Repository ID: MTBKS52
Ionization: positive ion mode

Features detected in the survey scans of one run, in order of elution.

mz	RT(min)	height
110.019	15.04	7.2e1
508.498	15.04	3.1e1
284.918	15.04	3.0e1
484.487	15.04	1.9e1
156.998	15.04	1.8e1
574.538	15.04	1.8e1
146.990	15.04	1.6e1
630.599	15.04	1.6e1
773.521	15.05	2.6e1
496.757	15.05	1.6e1
223.997	15.06	5.6e1
620.266	15.06	4.6e1
611.471	15.06	3.3e1
600.420	15.06	2.9e1
482.473	15.06	2.2e1
110.523	15.06	1.9e1
607.610	15.06	1.7e1
156.994	15.08	2.6e1
604.587	15.08	2.1e1
484.498	15.08	1.6e1
521.505	15.08	1.5e1
618.611	15.09	2.4e1
492.469	15.09	1.8e1
566.569	15.09	2.8e1
526.534	15.09	2.8e1
283.271	15.09	2.3e1
302.984	15.09	2.1e1
265.255	15.10	2.6e1
773.535	15.10	2.2e1
338.347	15.10	1.8e1
314.289	15.11	4.6e1
552.556	15.11	4.1e1
453.794	15.11	3.2e1
291.273	15.11	2.9e1
534.504	15.11	2.8e1
610.633	15.11	2.2e1
178.993	15.11	1.5e1
165.995	15.12	5.2e1
975.569	15.12	4.3e1
728.493	15.12	4.1e1
117.966	15.12	2.6e1
970.614	15.12	2.6e1
140.963	15.12	2.5e1
506.471	15.12	2.4e1
183.972	15.12	2.0e1
624.662	15.12	1.9e1
558.506	15.12	1.8e1
733.455	15.13	5.7e1
522.514	15.13	3.9e1
331.290	15.13	3.2e1
496.254	15.13	3.0e1
606.603	15.13	2.5e1
622.633	15.13	2.4e1
137.968	15.13	2.2e1
632.628	15.13	2.1e1
190.010	15.14	3.4e1
576.562	15.14	3.2e1
239.244	15.14	2.8e1
564.566	15.14	2.6e1
353.273	15.14	2.0e1
509.498	15.14	1.9e1
550.544	15.14	4.6e1
272.891	15.14	2.4e1
560.528	15.14	2.3e1
596.617	15.14	2.2e1
602.573	15.14	1.9e1
480.462	15.14	1.7e1
115.969	15.15	6.0e1
284.915	15.15	4.1e1
578.565	15.15	3.1e1
520.495	15.15	2.8e1
548.517	15.15	2.8e1
146.984	15.15	2.3e1
341.917	15.15	2.0e1
663.472	15.15	1.7e1
145.961	15.16	5.0e1
241.891	15.16	4.8e1
592.583	15.16	2.7e1
482.476	15.16	2.6e1
577.561	15.16	2.2e1
523.507	15.16	1.7e1
506.481	15.17	2.4e1
646.640	15.17	2.3e1
678.479	15.18	3.4e1
284.919	15.18	3.3e1
338.351	15.18	3.1e1
580.577	15.18	2.8e1
505.257	15.18	2.6e1
540.562	15.18	2.5e1
648.655	15.18	2.3e1
546.514	15.18	2.3e1
484.486	15.18	2.2e1
577.545	15.18	1.8e1
113.520	15.18	1.7e1
100.014	15.19	6.0e1
138.982	15.19	4.3e1
600.430	15.19	4.2e1
554.565	15.19	2.4e1
602.564	15.19	2.3e1
313.917	15.20	3.6e1
524.527	15.20	3.5e1
617.430	15.20	3.3e1
632.610	15.20	2.5e1
636.433	15.20	2.5e1
611.480	15.20	2.2e1
100.960	15.20	2.1e1
871.504	15.20	3.3e1
182.200	15.20	1.6e1
534.516	15.21	3.3e1
508.488	15.21	2.9e1
156.996	15.21	2.4e1
497.316	15.21	2.2e1
565.561	15.21	1.9e1
588.552	15.22	2.6e1
636.655	15.22	2.1e1
563.542	15.22	2.0e1
620.624	15.23	2.5e1
354.935	15.23	2.0e1
537.524	15.23	1.9e1
638.671	15.23	1.7e1
313.910	15.24	3.7e1
593.598	15.24	2.4e1
140.963	15.24	2.3e1
256.920	15.24	1.6e1
178.998	15.24	1.6e1
522.507	15.25	3.8e1
496.497	15.25	2.4e1
432.232	15.25	2.2e1
535.518	15.25	2.2e1
137.969	15.25	2.1e1
616.410	15.25	2.0e1
549.522	15.25	1.7e1
101.012	15.25	3.3e1
114.019	15.25	3.2e1
602.577	15.25	2.6e1
560.522	15.26	3.6e1
520.487	15.26	2.9e1
662.663	15.26	2.0e1
630.603	15.26	2.0e1
550.541	15.27	4.8e1
620.615	15.27	3.0e1
600.427	15.27	2.9e1
605.588	15.27	2.1e1
577.555	15.27	2.1e1
529.407	15.28	1.8e1
672.646	15.28	1.5e1
456.462	15.28	1.5e1
538.530	15.29	4.7e1
604.594	15.29	3.8e1
606.597	15.29	2.9e1
617.431	15.29	2.7e1
534.509	15.30	3.4e1
973.568	15.30	3.3e1
510.509	15.30	3.2e1
505.262	15.30	2.7e1
103.960	15.30	2.4e1
494.483	15.30	2.4e1
630.610	15.30	1.9e1
100.965	15.30	1.8e1
974.558	15.30	1.8e1
551.553	15.30	1.6e1
357.303	15.31	6.4e1
101.510	15.31	4.3e1
633.621	15.31	2.4e1
513.526	15.31	1.7e1
625.276	15.31	4.1e1
393.209	15.31	3.5e1
339.293	15.31	3.4e1
539.546	15.31	3.0e1
379.291	15.31	3.0e1
766.502	15.31	2.0e1
506.475	15.31	1.9e1
113.969	15.32	6.3e1
441.326	15.32	5.3e1
594.610	15.32	4.8e1
622.639	15.32	4.2e1
657.263	15.32	3.9e1
615.261	15.32	3.8e1
641.264	15.32	3.3e1
626.263	15.32	2.4e1
509.493	15.32	2.1e1
441.334	15.33	5.2e1
524.521	15.33	4.4e1
649.199	15.33	2.3e1
600.558	15.33	2.2e1
570.595	15.33	1.9e1
223.997	15.34	6.8e1
552.561	15.34	5.1e1
548.524	15.34	4.1e1
566.567	15.34	4.1e1
142.996	15.34	3.8e1
580.591	15.34	3.5e1
520.493	15.34	3.5e1
110.522	15.34	1.7e1
599.412	15.35	4.3e1
551.535	15.35	3.3e1
634.632	15.35	3.2e1
245.885	15.35	3.2e1
114.018	15.35	2.4e1
481.320	15.35	1.9e1
